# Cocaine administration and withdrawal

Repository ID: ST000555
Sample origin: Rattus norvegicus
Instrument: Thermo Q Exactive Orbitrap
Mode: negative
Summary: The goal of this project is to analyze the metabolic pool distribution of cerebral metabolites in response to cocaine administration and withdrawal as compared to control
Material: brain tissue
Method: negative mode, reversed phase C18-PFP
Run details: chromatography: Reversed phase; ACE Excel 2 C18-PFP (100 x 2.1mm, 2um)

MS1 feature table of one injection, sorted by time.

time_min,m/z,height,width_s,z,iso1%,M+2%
5.92,358.6,1.3e4,4,-,-,-
5.92,981.2,1.2e4,5,-,-,-
5.92,348.4,8.0e3,4,-,-,-
5.92,733.9,6.4e3,4,-,-,-
5.92,187.1,5.5e3,6,-,-,-
5.92,241.3,3.7e4,2,1,25,-
5.92,953.5,2.1e4,3,-,-,-
5.92,885.3,1.7e4,4,-,-,-
5.92,868.7,1.7e4,8,-,-,-
5.92,500.0,1.5e4,2,-,-,-
5.92,924.5,1.5e4,3,-,-,-
5.92,882.4,1.4e4,4,-,-,-
5.92,323.3,1.3e4,3,-,-,-
5.92,431.3,1.3e4,3,-,-,-
5.92,155.1,1.0e4,3,-,-,-
5.92,921.6,7.0e3,5,-,-,-
5.92,682.0,6.4e3,2,-,-,-
5.93,957.0,3.8e4,6,1,70,-
5.93,341.3,3.3e4,2,-,-,-
5.93,577.8,2.7e4,3,-,-,-
5.93,443.7,2.6e4,3,-,-,-
5.93,691.6,2.3e4,4,-,-,-
5.93,540.3,1.9e4,2,-,-,-
5.93,945.5,1.6e4,4,-,-,-
5.93,342.3,1.5e4,2,-,-,-
5.93,429.3,1.2e4,2,-,-,-
5.93,830.9,1.1e4,3,-,-,-
5.93,508.5,1.1e4,3,-,-,-
5.93,643.7,9.2e3,2,-,-,-
5.93,747.0,8.0e3,3,-,-,-
5.93,844.6,7.6e3,3,-,-,-
5.93,818.7,7.5e3,3,-,-,-
5.93,257.2,7.0e3,8,-,-,-
5.93,712.4,6.8e3,9,-,-,-
5.93,655.8,6.5e3,5,-,-,-
5.93,934.0,6.3e3,4,-,-,-
5.93,275.3,5.5e3,5,-,-,-
5.94,619.8,1.9e4,5,-,-,-
5.94,432.4,1.7e4,3,-,-,-
5.94,930.3,1.6e4,8,-,-,-
5.94,970.5,1.0e4,6,-,-,-
5.94,972.9,9.8e3,5,-,-,-
5.94,205.3,9.1e3,9,-,-,-
5.94,828.7,8.0e3,3,-,-,-
5.94,485.7,6.9e3,4,-,-,-
5.94,996.2,5.8e3,4,-,-,-
5.94,956.4,2.6e4,15,-,-,-
5.94,860.4,2.6e4,2,-,-,-
5.94,858.6,2.0e4,4,-,-,-
5.94,715.5,9.9e3,5,-,-,-
5.94,802.7,7.8e3,2,-,-,-
5.94,543.9,7.0e3,5,-,-,-
5.94,998.3,6.9e3,4,-,-,-
5.94,462.1,6.4e3,3,-,-,-
5.94,131.1,5.6e3,3,-,-,-
5.95,404.5,2.2e4,2,-,-,-
5.95,159.0,1.1e4,10,-,-,-
5.95,696.4,9.3e3,4,-,-,-
5.95,713.6,8.4e3,2,-,-,-
5.95,856.0,7.8e3,4,-,-,-
5.95,785.3,6.9e3,5,-,-,-
5.95,201.1,6.0e3,5,-,-,-
5.95,806.1,5.9e3,4,-,-,-
5.95,600.5,5.7e3,4,-,-,-
5.96,755.4,3.2e4,2,-,-,-
5.96,869.4,2.4e4,4,-,-,-
5.96,912.3,2.3e4,8,-,-,-
5.96,691.0,2.3e4,4,-,-,-
5.96,630.5,2.2e4,3,-,-,-
5.96,719.7,2.0e4,3,-,-,-
5.96,923.7,1.9e4,4,-,-,-
5.96,945.8,1.8e4,4,-,-,-
5.96,731.2,1.8e4,5,-,-,-
5.96,910.9,1.8e4,4,-,-,-
5.96,827.7,1.4e4,2,-,-,-
5.96,460.6,1.4e4,3,-,-,-
5.96,830.0,1.3e4,3,-,-,-
5.96,922.6,1.3e4,2,-,-,-
5.96,456.1,1.2e4,2,-,-,-
5.96,501.5,1.1e4,4,-,-,-
5.96,854.6,1.0e4,5,-,-,-
5.96,745.8,1.0e4,5,-,-,-
5.96,498.6,9.0e3,7,-,-,-
5.96,364.4,7.4e3,4,-,-,-
5.96,711.2,6.3e3,3,-,-,-
5.96,137.0,6.2e3,3,-,-,-
5.96,273.3,4.8e4,2,1,25,-
5.96,335.3,3.3e4,2,-,-,-
5.96,406.2,3.3e4,2,-,-,-
5.96,833.6,3.1e4,4,-,-,-
5.96,706.4,2.8e4,4,-,-,-
5.96,334.5,2.6e4,3,-,-,-
5.96,185.1,2.1e4,2,-,-,-
5.96,975.9,2.1e4,4,1,80,-
5.96,917.0,1.9e4,6,-,-,-
5.96,413.3,1.8e4,2,-,-,-
5.96,389.2,1.7e4,3,-,-,-
5.96,694.6,1.7e4,3,-,-,-
5.96,852.9,1.7e4,3,-,-,-
5.96,143.1,1.6e4,3,-,-,-
5.96,939.8,1.5e4,4,-,-,-
5.96,934.8,1.4e4,3,-,-,-
5.96,424.3,1.4e4,2,-,-,-
5.96,962.0,1.3e4,10,-,-,-
5.96,414.6,1.3e4,2,-,-,-
5.96,135.0,1.3e4,3,-,-,-
5.96,938.7,1.3e4,3,-,-,-
5.96,932.0,1.3e4,3,-,-,-
5.96,988.3,1.2e4,2,-,-,-
5.96,313.4,1.2e4,3,-,-,-
5.96,677.5,1.1e4,1,-,-,-
5.96,999.7,1.1e4,2,-,-,-
5.96,838.5,9.8e3,4,1,40,-
5.96,468.7,9.4e3,5,-,-,-
5.96,251.1,9.0e3,3,-,-,-
5.96,219.2,8.2e3,3,-,-,-
5.96,927.3,8.1e3,6,-,-,-
5.97,405.3,5.0e4,2,-,-,-
5.97,560.6,4.4e4,7,1,48,-
5.97,760.6,4.4e4,3,-,-,-
5.97,859.7,2.6e4,17,-,-,-
5.97,690.5,2.2e4,2,-,-,-
5.97,851.5,2.1e4,2,-,-,-
5.97,773.5,2.0e4,2,-,-,-
5.97,781.9,2.0e4,2,-,-,-
5.97,437.2,1.8e4,4,-,-,-
5.97,708.4,1.8e4,2,-,-,-
5.97,348.8,1.5e4,2,-,-,-
5.97,764.7,1.4e4,3,-,-,-
5.97,709.4,1.4e4,4,-,-,-
5.97,744.2,1.3e4,3,-,-,-
5.97,189.0,1.3e4,5,-,-,-
5.97,762.5,1.2e4,6,-,-,-
5.97,756.9,1.1e4,3,-,-,-
5.97,698.7,1.1e4,2,-,-,-
5.97,439.0,1.1e4,2,-,-,-
5.97,462.6,9.1e3,4,-,-,-
5.97,702.6,7.9e3,7,-,-,-
5.97,245.1,7.4e3,2,-,-,-
5.97,576.5,7.2e3,4,-,-,-
5.97,163.1,7.1e3,3,-,-,-
5.97,820.1,6.9e3,2,-,-,-
5.97,521.6,6.8e3,2,-,-,-
5.97,193.1,6.4e3,2,-,-,-
5.97,780.1,6.3e3,3,-,-,-
5.97,249.2,5.7e3,4,-,-,-
5.97,531.4,5.4e3,5,-,-,-
5.98,898.2,3.3e4,2,-,-,-
5.98,621.7,2.3e4,6,-,-,-
5.98,455.2,1.9e4,3,-,-,-
5.98,438.0,1.5e4,3,-,-,-
5.98,225.3,1.5e4,3,-,-,-
5.98,744.7,1.4e4,3,-,-,-
5.98,969.7,1.2e4,3,-,-,-
5.98,838.1,1.1e4,4,-,-,-
5.98,982.1,1.0e4,4,-,-,-
5.98,485.1,8.7e3,4,-,-,-
5.98,439.4,8.4e3,4,-,-,-
5.98,601.8,7.8e3,4,-,-,-
5.98,711.5,7.1e3,15,-,-,-
5.98,656.6,7.0e3,7,-,-,-
5.98,891.5,4.2e4,4,1,25,-
5.98,277.3,2.7e4,3,-,-,-
5.98,407.6,2.5e4,2,-,-,-
5.98,373.1,2.0e4,5,-,-,-
5.98,961.2,1.5e4,2,-,-,-
5.98,634.0,1.4e4,2,-,-,-
5.98,905.5,1.3e4,2,1,65,-
5.98,171.1,1.3e4,9,-,-,-
5.98,360.6,1.2e4,2,-,-,-
5.98,824.7,1.1e4,7,-,-,-
5.98,426.7,9.4e3,5,-,-,-
5.98,261.2,8.1e3,3,-,-,-
5.98,738.6,7.1e3,5,-,-,-
5.98,138.0,7.0e3,7,-,-,-
5.98,464.5,6.4e3,3,-,-,-
5.99,687.9,2.6e4,3,-,-,-
5.99,928.4,2.4e4,2,1,63,-
5.99,761.6,2.1e4,4,-,-,-
5.99,518.6,2.0e4,7,-,-,-
5.99,604.9,2.0e4,3,-,-,-
5.99,742.5,1.5e4,5,-,-,-
5.99,457.2,6.6e3,3,-,-,-
5.99,620.6,5.1e4,15,-,-,-
5.99,556.3,2.5e4,3,-,-,-
5.99,428.8,1.8e4,4,-,-,-
5.99,267.3,1.7e4,3,-,-,-
5.99,852.3,1.6e4,2,-,-,-
5.99,385.2,1.4e4,3,-,-,-
5.99,563.8,1.4e4,4,-,-,-
5.99,670.8,1.1e4,6,-,-,-
5.99,678.9,1.1e4,3,-,-,-
5.99,538.5,1.0e4,7,-,-,-
5.99,580.4,8.3e3,3,-,-,-
5.99,520.5,8.1e3,8,-,-,-
5.99,751.3,7.5e3,4,-,-,-
5.99,427.6,6.3e3,3,-,-,-
5.99,127.1,6.2e3,3,-,-,-
5.99,739.6,5.8e3,7,-,-,-
5.99,441.3,5.4e3,5,-,-,-
6.00,370.9,5.2e4,3,1,31,-
6.00,664.5,2.7e4,3,-,-,-
6.00,687.2,2.0e4,3,-,-,-
6.00,707.3,2.0e4,4,-,-,-
6.00,668.5,1.9e4,3,-,-,-
6.00,835.8,1.9e4,3,-,-,-
6.00,452.4,1.8e4,3,1,25,-
6.00,680.0,1.4e4,3,-,-,-
6.00,829.7,1.1e4,5,-,-,-
6.00,990.0,1.1e4,3,-,-,-
6.00,740.8,1.1e4,5,-,-,-
6.00,753.4,9.9e3,3,-,-,-
6.00,451.3,9.3e3,3,-,-,-
6.00,657.6,8.2e3,3,-,-,-
6.00,752.7,7.2e3,5,-,-,-
6.01,672.6,4.6e4,18,-,-,-
6.01,604.0,4.3e4,3,-,-,-
6.01,823.6,1.7e4,6,-,-,-
6.01,293.2,1.6e4,3,1,24,-
6.01,679.6,1.4e4,4,-,-,-
6.01,364.5,1.2e4,4,-,-,-
6.01,685.0,1.0e4,3,-,-,-
6.01,386.1,9.6e3,5,-,-,-
6.01,750.7,8.1e3,5,-,-,-
6.01,781.5,7.8e3,3,-,-,-
6.01,591.5,7.4e3,8,-,-,-
6.01,622.5,7.2e3,4,-,-,-
6.01,540.6,7.1e3,3,-,-,-
6.02,846.7,3.4e4,5,-,-,-
6.02,718.6,3.3e4,10,-,-,-
6.02,363.4,2.8e4,5,-,-,-
6.02,325.0,2.6e4,2,-,-,-
6.02,912.8,2.5e4,5,-,-,-
6.02,744.3,1.4e4,3,-,-,-
6.02,675.7,1.4e4,4,-,-,-
6.02,743.5,1.2e4,5,-,-,-
6.02,291.3,1.1e4,6,-,-,-
6.02,605.8,9.6e3,9,-,-,-
6.02,837.6,9.4e3,4,-,-,-
6.02,478.3,8.1e3,6,-,-,-
6.02,179.0,7.3e3,9,-,-,-
6.02,382.5,6.6e3,2,-,-,-
6.02,611.2,6.2e3,4,-,-,-
6.02,505.3,5.8e3,5,-,-,-
6.02,930.9,2.1e4,9,-,-,-
6.02,727.7,1.5e4,3,-,-,-
6.02,475.3,1.3e4,4,-,-,-
6.02,923.1,1.1e4,3,-,-,-
6.02,365.4,1.0e4,3,-,-,-
6.02,792.9,9.7e3,5,-,-,-
6.02,684.5,9.0e3,5,-,-,-
6.02,508.5,9.0e3,5,-,-,-
6.02,844.5,8.1e3,9,-,-,-
6.02,777.9,7.3e3,5,-,-,-
6.02,197.1,7.3e3,8,-,-,-
6.02,495.3,6.2e3,5,-,-,-
6.02,381.5,5.8e3,7,-,-,-
6.02,988.7,5.7e3,3,-,-,-
6.03,979.9,3.5e4,9,-,-,-
6.03,915.0,2.4e4,3,-,-,-
6.03,960.5,1.9e4,3,-,-,-
6.03,782.1,1.8e4,3,-,-,-
6.03,967.2,1.6e4,6,-,-,-
6.03,871.4,1.5e4,6,-,-,-
6.03,633.8,1.2e4,5,-,-,-
6.03,927.9,1.2e4,5,-,-,-
6.03,926.4,1.1e4,5,-,-,-
6.03,676.0,7.2e3,3,-,-,-
6.04,730.6,2.1e4,8,-,-,-
6.04,952.8,2.0e4,4,1,67,-
6.04,911.1,1.8e4,8,-,-,-
6.04,991.7,1.4e4,3,-,-,-
6.04,663.9,1.3e4,5,-,-,-
6.04,371.3,1.3e4,3,-,-,-
6.04,933.5,1.2e4,6,-,-,-
6.04,356.9,1.2e4,4,-,-,-
6.04,845.8,1.1e4,3,-,-,-
6.04,824.5,1.0e4,6,-,-,-
6.04,637.2,1.0e4,4,-,-,-
6.04,523.5,9.0e3,3,-,-,-
6.04,865.0,8.3e3,8,-,-,-
6.04,974.9,8.0e3,6,-,-,-
6.04,962.7,7.5e3,4,-,-,-
6.04,169.1,6.4e3,20,-,-,-
6.05,901.2,5.2e4,24,-,-,-
6.05,960.0,2.5e4,8,-,-,-
6.05,731.6,2.3e4,6,-,-,-
6.05,519.5,1.5e4,2,-,-,-
6.05,967.6,1.2e4,5,-,-,-
6.05,838.9,1.2e4,3,-,-,-
6.05,880.5,8.1e3,9,-,-,-
6.05,804.5,7.7e3,3,-,-,-
6.05,348.5,7.1e3,8,-,-,-
6.05,843.5,6.3e3,20,-,-,-
6.05,251.0,6.3e3,2,-,-,-
6.05,472.5,5.6e3,3,-,-,-
6.05,517.5,4.1e4,25,-,-,-
6.05,344.5,2.9e4,1,-,-,-
6.05,639.6,2.2e4,4,-,-,-
6.05,433.6,2.1e4,3,-,-,-
6.05,638.8,1.8e4,6,-,-,-
6.05,868.4,1.3e4,3,-,-,-
6.05,972.2,1.3e4,4,-,-,-
6.05,431.4,1.3e4,4,-,-,-
6.05,774.7,1.3e4,4,1,41,-
6.05,985.9,1.2e4,13,-,-,-
6.05,623.0,1.1e4,6,-,-,-
6.05,870.7,1.1e4,3,-,-,-
6.05,932.9,1.0e4,11,-,-,-
6.05,715.6,1.0e4,5,-,-,-
6.05,705.7,9.6e3,2,-,-,-
6.05,942.9,8.9e3,3,-,-,-
6.05,907.7,8.8e3,5,-,-,-
6.05,690.5,8.7e3,5,-,-,-
6.05,625.4,8.4e3,1,-,-,-
6.05,549.7,8.3e3,2,-,-,-
6.05,708.7,7.9e3,3,-,-,-
6.05,686.7,7.2e3,5,-,-,-
6.05,151.1,6.7e3,4,-,-,-
6.05,606.9,6.6e3,5,-,-,-
6.05,741.6,6.1e3,3,-,-,-
6.06,916.2,4.0e4,9,-,-,-
6.06,434.5,2.7e4,3,-,-,-
6.06,850.5,2.6e4,4,-,-,-
6.06,885.5,2.4e4,2,-,-,-
6.06,980.5,2.1e4,3,1,71,-
6.06,852.8,1.5e4,4,-,-,-
6.06,506.4,1.5e4,3,1,52,-
6.06,947.3,1.4e4,2,1,43,-
6.06,945.9,1.4e4,4,-,-,-
6.06,994.3,1.3e4,4,-,-,-
6.06,748.7,1.3e4,2,1,40,-
6.06,792.5,1.1e4,7,-,-,-
6.06,85.0,1.1e4,17,-,-,-
6.06,985.0,1.1e4,1,-,-,-
6.06,535.7,1.0e4,13,-,-,-
6.06,473.5,1.0e4,5,-,-,-
6.06,829.3,9.8e3,4,-,-,-
6.06,818.5,8.4e3,3,-,-,-
6.06,668.3,8.3e3,3,-,-,-
6.06,432.4,8.1e3,2,-,-,-
6.06,820.6,6.7e3,3,-,-,-
6.06,429.3,6.1e3,6,-,-,-
6.07,404.3,3.5e4,3,-,-,-
6.07,952.2,1.9e4,4,-,-,-
6.07,993.9,1.1e4,4,-,-,-
6.07,683.5,7.2e3,4,-,-,-
6.07,172.2,7.1e3,5,-,-,-
6.07,570.3,6.1e3,2,-,-,-
6.07,939.8,6.0e3,3,-,-,-
6.07,895.3,4.5e4,7,-,-,-
6.07,915.4,2.9e4,7,-,-,-
6.07,385.0,2.9e4,3,1,31,15
6.07,970.3,2.4e4,2,-,-,-
6.07,955.8,2.1e4,7,-,-,-
6.07,834.6,1.6e4,6,-,-,-
6.07,804.8,1.3e4,3,-,-,-
6.07,306.4,1.2e4,2,-,-,-
6.07,361.4,9.8e3,6,-,-,-
6.07,733.0,9.0e3,3,-,-,-
6.07,998.8,7.8e3,4,-,-,-
6.07,298.4,6.8e3,7,-,-,-
6.07,963.7,6.6e3,3,-,-,-
6.07,708.1,6.6e3,4,-,-,-
6.07,423.6,6.5e3,3,-,-,-
6.07,302.6,6.3e3,4,-,-,-
6.08,340.9,3.4e4,3,1,26,-
6.08,384.8,3.4e4,4,1,26,13
6.08,979.6,3.3e4,4,-,-,-
6.08,811.7,2.7e4,6,-,-,-
6.08,910.1,2.0e4,16,-,-,-
6.08,914.2,1.9e4,8,-,-,-
6.08,942.1,1.6e4,7,-,-,-
6.08,931.3,1.6e4,4,-,-,-
6.08,928.9,1.5e4,4,1,79,-
6.08,924.1,1.5e4,8,-,-,-
6.08,714.6,1.5e4,6,-,-,-
6.08,937.5,1.3e4,9,-,-,-
6.08,961.1,1.1e4,8,-,-,-
6.08,254.3,1.0e4,5,-,-,-
6.08,813.7,9.8e3,2,-,-,-
6.08,892.9,9.7e3,2,-,-,-
6.08,828.6,9.5e3,5,-,-,-
6.08,992.1,9.3e3,6,-,-,-
6.08,430.6,8.7e3,2,-,-,-
6.08,922.0,8.7e3,9,-,-,-
6.08,763.8,8.6e3,3,-,-,-
6.08,658.8,7.4e3,4,-,-,-
6.08,383.2,7.2e3,4,-,-,-
6.08,798.3,6.8e3,2,-,-,-
6.08,488.4,5.6e3,4,-,-,-
6.09,894.6,3.3e4,12,-,-,-
6.09,943.5,1.3e4,2,-,-,-
6.09,589.6,1.2e4,7,-,-,-
6.09,297.3,1.1e4,3,-,-,-
6.09,636.9,1.0e4,4,-,-,-
6.09,973.0,1.0e4,3,-,-,-
6.09,793.6,9.7e3,4,-,-,-
6.09,842.4,8.2e3,3,-,-,-
6.09,318.7,6.0e3,5,-,-,-
